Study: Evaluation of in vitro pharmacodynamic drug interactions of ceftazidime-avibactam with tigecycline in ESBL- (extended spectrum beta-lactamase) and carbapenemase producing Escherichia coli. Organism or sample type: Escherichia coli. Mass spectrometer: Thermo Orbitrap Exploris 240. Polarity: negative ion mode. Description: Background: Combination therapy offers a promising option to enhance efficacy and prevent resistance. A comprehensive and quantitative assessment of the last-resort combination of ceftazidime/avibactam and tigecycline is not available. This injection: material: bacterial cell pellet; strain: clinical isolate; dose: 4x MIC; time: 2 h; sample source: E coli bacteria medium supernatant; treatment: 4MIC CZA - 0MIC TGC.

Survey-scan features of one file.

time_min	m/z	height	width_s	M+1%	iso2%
1.58	185.118	1.5e6	6	-	-
1.58	169.087	1.4e6	3	-	-
1.58	523.304	1.3e6	3	-	-
1.58	163.040	1.3e6	3	-	-
1.58	228.161	1.2e6	4	-	-
1.58	213.113	1.2e6	3	-	-
1.58	371.117	1.0e6	2	-	-
1.58	634.445	9.1e5	5	55	-
1.58	216.994	8.5e5	3	-	-
1.58	116.935	8.3e5	3	-	-
1.58	194.974	7.8e5	3	-	-
1.58	127.077	7.7e5	3	-	-
1.58	125.900	7.7e5	3	-	-
1.58	215.129	7.6e5	3	-	-
1.58	455.242	7.6e5	2	-	-
1.58	159.103	7.4e5	2	-	-
1.58	85.030	7.0e5	3	-	-
1.58	379.217	6.8e5	3	-	-
1.58	211.098	6.8e5	3	-	-
1.58	285.182	6.7e5	2	-	-
1.58	207.012	6.7e5	4	-	-
1.58	199.098	6.7e5	3	-	-
1.58	229.145	6.7e5	3	-	-
1.58	259.109	6.0e5	3	-	-
1.58	648.460	5.9e5	4	-	-
1.58	266.074	5.7e5	3	-	-
1.58	201.113	5.6e5	5	-	-
1.58	191.072	5.4e5	2	-	-
1.58	187.098	5.4e5	3	-	-
1.58	181.087	5.3e5	2	-	-
1.58	497.289	5.2e5	2	-	-
1.58	221.082	5.0e5	2	-	-
1.58	125.899	4.9e5	3	-	-
1.58	257.139	4.9e5	3	-	-
1.58	251.059	4.9e5	4	-	-
1.58	101.025	4.4e5	21	-	-
1.58	434.760	4.4e5	2	-	-
1.58	225.113	4.2e5	3	-	-
1.58	187.077	4.1e5	2	-	-
1.58	245.139	3.9e5	3	-	-
1.58	420.745	3.8e5	3	-	-
1.58	243.124	3.7e5	3	-	-
1.58	215.093	3.6e5	2	-	-
1.58	704.487	3.5e5	3	-	-
1.58	193.087	3.4e5	3	-	-
1.58	231.160	3.4e5	3	-	-
1.58	153.092	3.4e5	3	-	-
1.58	149.945	3.3e5	3	-	-
1.58	243.160	3.2e5	3	-	-
1.58	237.113	3.0e5	4	-	-
1.58	241.108	2.9e5	2	-	-
1.58	353.198	2.9e5	4	-	-
1.58	259.155	2.8e5	4	-	-
1.58	127.897	2.6e5	3	-	-
1.58	231.124	2.5e5	3	-	-
1.58	273.134	2.4e5	6	-	-
1.58	91.055	2.3e5	3	-	-
1.58	241.031	2.3e5	4	-	-
1.58	197.082	1.7e5	2	-	-
1.58	327.181	1.7e5	3	-	-
1.58	285.171	1.4e5	3	-	-
1.59	212.835	1.9e6	3	-	-
1.59	214.833	1.7e6	3	-	-
1.59	157.087	1.6e6	6	-	-
1.59	223.799	1.5e6	2	-	-
1.59	221.801	1.4e6	3	-	-
1.59	225.796	8.9e5	2	-	-
1.59	492.310	7.4e5	4	-	-
1.59	216.831	5.7e5	3	-	-
1.59	494.289	3.3e5	3	-	-
1.59	233.093	2.6e5	2	-	-
1.60	241.083	6.5e5	2	-	-
1.60	466.294	3.5e5	5	-	-
1.60	520.305	2.0e5	3	-	-
1.60	81.046	1.0e5	9	-	-
1.60	86.025	9.3e4	3	-	-
1.60	239.060	6.7e4	4	-	-
1.61	358.297	1.3e5	24	-	-
1.61	436.247	6.1e4	4	-	-
1.62	424.248	1.6e6	7	24	-
1.62	438.263	5.2e5	6	26	-
1.62	87.045	4.7e5	17	-	-
1.62	342.240	1.2e5	4	-	-
1.62	440.350	1.1e5	3	-	-
1.62	370.297	6.5e4	16	-	-
1.62	534.282	5.7e4	4	-	-
1.63	626.547	5.8e4	9	-	-
1.64	249.136	1.9e6	3	13	-
1.64	412.319	3.3e5	5	28	-
1.64	129.020	1.8e5	10	-	-
1.64	352.297	1.3e5	5	-	-
1.65	196.071	1.2e5	5	-	-
1.66	134.895	6.2e5	11	-	-
1.66	422.232	1.6e5	6	-	-
1.66	250.145	1.4e5	40	-	-
1.66	94.981	1.3e5	12	-	-
1.67	129.056	1.9e6	6	7	-
1.67	163.040	9.5e5	6	11	8
1.67	91.055	2.5e5	4	-	-
1.67	401.291	1.1e5	21	-	-
1.67	263.033	1.1e5	4	-	-
1.67	92.026	5.7e4	4	-	-
1.68	93.035	1.4e6	4	7	-
1.68	247.059	2.7e5	5	-	-
1.68	118.041	2.5e5	4	-	-
1.68	131.036	2.5e5	4	-	-
1.68	371.117	2.0e5	4	-	-
1.68	686.972	1.7e5	77	-	-
1.68	136.017	1.1e5	4	-	-
1.68	133.992	1.1e5	8	-	-
1.68	96.009	6.0e4	14	-	-
1.69	145.052	4.3e5	4	-	-
1.69	90.010	3.6e5	4	-	-
1.69	136.892	2.0e5	97	-	-
1.69	108.020	1.0e5	6	-	-
1.69	104.026	1.0e5	7	-	-
1.69	135.895	8.5e4	16	-	-
1.69	149.047	8.2e4	12	-	-
1.69	396.216	7.6e4	11	-	-
1.70	384.313	9.8e4	23	-	-
1.70	390.295	7.7e4	22	-	-
1.70	203.129	6.6e4	6	-	-
1.70	295.183	6.6e4	40	-	-
1.71	61.988	2.1e6	9	-	-
1.71	112.017	2.3e5	4	-	-
1.71	192.053	1.1e5	4	-	-
1.71	137.036	8.1e4	9	-	-
1.71	699.980	7.9e4	11	-	-
1.71	164.047	6.3e4	9	-	-
1.71	173.047	6.1e4	5	-	-
1.72	149.061	5.1e5	6	11	-
1.72	387.276	1.4e5	21	24	-
1.72	233.155	8.2e4	83	-	-
1.72	172.143	6.4e4	30	-	-
1.72	672.957	6.0e4	11	-	-
1.73	434.267	1.1e5	27	-	-
1.73	148.063	8.6e4	6	-	-
1.74	186.114	1.8e5	16	-	-
1.74	163.084	1.0e5	5	-	-
1.75	61.018	2.3e6	14	-	-
1.75	145.087	2.1e5	25	-	-
1.75	285.146	1.6e5	6	-	-
1.75	198.079	1.5e5	4	-	-
1.75	180.034	1.1e5	6	-	-
1.75	237.090	7.8e4	10	-	-
1.76	303.139	1.1e5	6	-	-
1.77	83.025	1.8e6	3	-	-
1.77	109.041	9.3e5	2	-	-
1.77	107.036	6.0e5	2	-	-
1.77	145.052	5.7e5	2	-	-
1.77	132.057	5.2e5	2	-	-
1.77	124.052	4.9e5	2	-	-
1.77	107.045	4.4e5	2	-	-
1.77	130.041	3.8e5	2	-	-
1.77	120.057	3.4e5	2	-	-
1.77	92.025	3.4e5	2	-	-
1.77	159.068	3.1e5	3	-	-
1.77	118.041	2.8e5	2	-	-
1.77	157.052	2.8e5	3	-	-
1.77	82.030	2.7e5	2	-	-
1.77	163.063	2.6e5	3	-	-
1.77	148.052	2.6e5	2	-	-
1.77	133.052	2.5e5	2	-	-
1.77	131.036	2.5e5	3	-	-
1.77	105.046	2.4e5	2	-	-
1.77	147.068	2.3e5	3	-	-
1.77	186.079	2.1e5	4	-	-
1.77	150.067	2.0e5	2	-	-
1.77	134.036	1.9e5	3	-	-
1.77	110.036	1.9e5	3	-	-
1.77	65.999	1.9e5	2	-	-
1.77	136.052	1.8e5	3	-	-
1.77	95.025	1.5e5	2	-	-
1.77	200.094	9.8e4	4	-	-
1.79	163.077	1.8e5	6	-	-
1.79	167.108	1.7e5	6	-	-
1.80	211.098	4.0e5	6	11	-
1.81	174.122	7.7e4	16	-	-
1.81	200.174	5.6e4	47	-	-
1.82	76.500	2.3e5	12	-	-
1.83	134.895	5.7e5	5	-	-
1.83	79.615	7.1e4	22	-	-
1.84	233.105	2.0e5	5	-	-
1.84	171.832	1.2e5	9	-	-
1.85	61.988	1.9e6	5	-	-
1.85	334.162	1.9e5	7	-	-
1.85	623.573	1.1e5	31	49	-
1.85	439.293	5.7e4	10	-	-
1.86	271.166	6.3e5	8	14	-
1.86	136.863	1.8e5	8	-	-
1.86	171.012	9.9e4	4	-	-
1.86	307.143	9.8e4	6	-	-
1.87	277.156	1.5e5	7	-	-
1.87	267.092	1.1e5	6	-	-
1.87	239.202	8.6e4	74	-	-
1.88	67.030	9.2e4	4	-	-
1.88	100.934	6.4e4	10	-	-
1.89	61.988	2.0e6	4	-	-
1.89	187.098	4.2e5	6	12	-
1.90	109.041	6.2e5	4	-	-
